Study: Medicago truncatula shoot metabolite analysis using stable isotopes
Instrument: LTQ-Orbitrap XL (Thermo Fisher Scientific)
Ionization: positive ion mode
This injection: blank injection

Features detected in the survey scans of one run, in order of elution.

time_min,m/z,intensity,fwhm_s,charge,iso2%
40.80,701.440,1.3e4,18,-,-
40.84,566.318,2.1e4,515,-,-
40.84,137.133,1.7e4,18,-,-
40.84,466.294,1.4e4,12,-,-
40.84,512.308,1.3e4,27,-,-
40.84,587.269,1.3e4,44,-,-
40.84,709.524,1.2e4,14,-,-
40.84,567.358,1.1e4,14,-,-
40.87,244.191,2.2e4,106,-,-
40.87,378.241,1.9e4,16,-,-
40.87,390.249,1.4e4,23,-,-
40.87,311.147,1.3e4,16,-,-
40.90,360.265,2.7e4,193,-,-
40.90,448.291,1.6e4,18,-,-
40.90,854.769,1.5e4,37,-,-
40.90,569.294,1.4e4,26,-,-
40.90,178.036,1.4e4,43,-,-
40.90,495.257,1.2e4,16,-,-
40.94,399.395,3.6e4,10,-,-
40.94,804.576,1.5e4,74,-,-
40.94,622.345,1.3e4,31,-,-
40.94,112.018,1.3e4,18,-,-
40.97,302.153,1.8e4,27,-,-
40.97,415.249,1.8e4,54,-,-
40.97,583.612,1.5e4,65,-,-
40.97,271.209,1.4e4,35,-,-
40.97,584.329,1.3e4,19,-,-
40.97,437.258,1.2e4,31,-,-
40.97,594.350,1.0e4,12,-,-
41.00,524.308,1.7e4,103,-,-
41.00,855.772,1.4e4,31,-,-
41.00,409.220,1.3e4,18,-,-
41.00,236.144,1.1e4,20,-,-
41.03,368.218,2.2e4,80,-,-
41.03,270.131,1.8e4,68,-,-
41.03,820.535,1.6e4,75,-,-
41.03,137.096,1.6e4,16,-,-
41.03,387.199,1.6e4,43,-,-
41.03,422.239,1.5e4,31,-,-
41.03,171.992,1.3e4,14,-,-
41.07,699.488,2.7e4,80,-,-
41.07,782.551,2.1e4,14,-,-
41.07,371.168,1.3e4,16,-,-
41.07,143.107,1.2e4,18,-,-
41.07,427.231,1.2e4,14,-,-
41.07,789.547,1.2e4,23,-,-
41.10,267.232,2.4e4,14,-,-
41.10,378.249,1.6e4,57,-,-
41.10,813.547,1.5e4,21,-,-
41.10,255.232,1.5e4,134,-,-
41.10,439.195,1.5e4,47,-,-
41.10,588.337,1.2e4,16,-,-
41.10,629.382,1.2e4,16,-,-
41.13,437.746,2.2e4,223,-,-
41.13,274.160,1.2e4,19,-,-
41.13,842.524,1.2e4,33,-,-
41.16,823.554,1.8e4,120,-,-
41.16,263.165,1.7e4,35,-,-
41.16,285.225,1.5e4,29,-,-
41.16,601.349,1.4e4,20,-,-
41.16,801.438,1.2e4,20,-,-
41.20,508.276,2.1e4,240,-,-
41.20,339.142,1.6e4,91,-,-
41.20,377.292,1.5e4,41,-,-
41.20,299.258,1.3e4,43,-,-
41.20,358.249,1.1e4,14,-,-
41.20,596.365,1.0e4,14,-,-
41.23,378.241,1.8e4,14,-,-
41.23,309.131,1.2e4,41,-,-
41.23,559.274,1.2e4,18,-,-
41.26,621.377,3.3e4,475,-,-
41.26,412.272,1.9e4,53,-,-
41.26,851.549,1.7e4,118,-,-
41.26,461.275,1.5e4,30,-,-
41.26,627.300,1.4e4,10,-,-
41.26,153.091,1.2e4,23,-,-
41.29,607.295,1.7e4,45,-,-
41.29,272.151,1.5e4,112,-,-
41.29,359.168,1.3e4,18,-,-
41.29,701.440,1.2e4,16,-,-
41.29,306.192,1.1e4,30,-,-
41.33,475.298,2.2e4,37,-,-
41.33,390.249,1.7e4,33,-,-
41.33,390.268,1.7e4,43,-,-
41.33,403.234,1.7e4,33,-,-
41.33,838.544,1.6e4,68,-,-
41.33,606.350,1.6e4,63,-,-
41.33,284.147,1.6e4,27,-,-
41.33,495.258,1.2e4,24,-,-
41.33,188.650,1.2e4,31,-,-
41.36,846.551,3.4e4,320,-,-
41.36,112.018,1.7e4,18,-,-
41.36,584.615,1.4e4,67,-,-
41.36,531.279,1.4e4,55,-,-
41.36,379.228,1.3e4,26,-,-
41.36,663.321,1.3e4,22,-,-
41.36,541.263,1.3e4,22,-,-
41.39,758.542,3.2e4,60,-,-
41.39,137.096,2.0e4,12,-,-
41.39,855.501,1.7e4,26,-,-
41.39,374.291,1.6e4,43,-,-
41.39,703.353,1.5e4,49,-,-
41.39,143.107,1.4e4,18,-,-
41.39,501.232,1.4e4,10,-,-
41.39,688.492,1.3e4,8,-,-
41.43,849.514,2.4e4,325,-,-
41.43,355.369,2.3e4,10,-,-
41.43,200.363,2.2e4,42,-,-
41.43,501.268,2.0e4,50,-,-
41.43,804.576,1.8e4,38,-,-
41.43,115.076,1.8e4,62,-,-
41.43,611.356,1.7e4,24,-,-
41.43,188.618,1.6e4,526,-,-
41.43,469.205,1.6e4,43,-,-
41.43,181.123,1.5e4,22,-,-
41.43,801.452,1.5e4,29,-,-
41.43,402.249,1.4e4,47,-,-
41.43,553.263,1.4e4,27,-,-
41.43,443.209,1.3e4,43,-,-
41.43,332.207,1.3e4,16,-,-
41.43,246.669,1.2e4,16,-,-
41.46,608.365,2.2e4,405,-,-
41.46,808.573,2.2e4,192,-,-
41.46,417.210,1.7e4,20,-,-
41.46,171.138,1.7e4,172,-,-
41.46,188.617,1.6e4,509,-,-
41.46,478.265,1.4e4,23,-,-
41.46,521.385,1.4e4,42,-,-
41.46,878.540,1.4e4,20,-,-
41.46,854.769,1.3e4,10,-,-
41.49,466.294,1.3e4,18,-,-
41.49,178.036,1.2e4,25,-,-
41.53,435.251,1.8e4,154,-,-
41.53,778.538,1.7e4,160,-,-
41.53,500.255,1.2e4,25,-,-
41.53,637.372,1.1e4,17,-,-
41.56,569.258,1.3e4,12,-,-
41.59,413.267,2.0e4,50,-,-
41.59,226.657,1.8e4,23,-,-
41.59,732.556,1.6e4,84,-,-
41.59,482.261,1.1e4,16,-,-
41.62,390.213,1.6e4,26,-,-
41.62,583.274,1.4e4,20,-,-
41.62,236.144,1.3e4,33,-,-
41.62,582.609,1.3e4,11,-,-
41.66,394.746,2.5e4,226,-,-
41.66,855.772,1.7e4,9,-,-
41.66,304.176,1.7e4,15,-,-
41.66,539.284,1.6e4,105,-,-
41.66,278.191,1.5e4,28,-,-
41.69,411.200,1.9e4,140,-,-
41.69,701.440,1.8e4,48,-,-
41.69,563.268,1.7e4,35,-,-
41.69,601.349,1.7e4,29,-,-
41.69,139.076,1.5e4,17,-,-
41.69,123.092,1.5e4,53,-,-
41.69,725.440,1.4e4,15,-,-
41.69,274.159,1.4e4,19,-,-
41.69,256.116,1.4e4,15,-,-
41.69,397.755,1.3e4,27,-,-
41.69,526.287,1.3e4,36,-,-
41.69,215.128,1.3e4,13,-,-
41.69,525.268,1.2e4,12,-,-
41.75,197.081,1.4e4,15,-,-
41.75,422.258,1.2e4,15,-,-
41.75,355.173,1.2e4,23,-,-
41.78,227.201,1.7e4,11,-,-
41.78,609.377,1.5e4,13,-,-
41.78,379.228,1.2e4,15,-,-
41.81,501.232,1.7e4,21,-,-
41.81,650.404,1.7e4,144,-,-
41.81,722.497,1.6e4,23,-,-
41.81,374.218,1.3e4,29,-,-
41.81,255.232,1.3e4,13,-,-
41.84,758.599,3.0e4,75,-,-
41.84,378.249,1.5e4,19,-,-
41.84,285.225,1.3e4,11,-,-
41.84,111.081,1.3e4,9,-,-
41.87,587.305,1.5e4,62,-,-
41.87,346.286,1.4e4,13,-,-
41.87,113.964,1.4e4,21,-,-
41.87,606.350,1.4e4,19,-,-
41.87,331.321,9.5e3,17,-,-
41.90,328.249,3.1e4,13,-,-
41.90,309.327,2.8e4,8,-,-
41.90,414.238,2.0e4,152,-,-
41.90,293.212,2.0e4,58,-,-
41.90,137.096,1.7e4,21,-,-
41.90,356.719,1.7e4,19,-,-
41.90,467.226,1.5e4,50,-,-
41.90,593.382,1.4e4,15,-,-
41.90,352.197,1.3e4,26,-,-
41.93,603.367,2.4e4,606,-,-
41.93,541.299,1.7e4,52,-,-
41.93,403.234,1.6e4,28,-,-
41.93,397.755,1.5e4,19,-,-
41.93,569.294,1.5e4,52,-,-
41.93,320.207,1.4e4,23,-,-
41.93,713.477,1.4e4,28,-,-
41.93,856.775,1.4e4,17,-,-
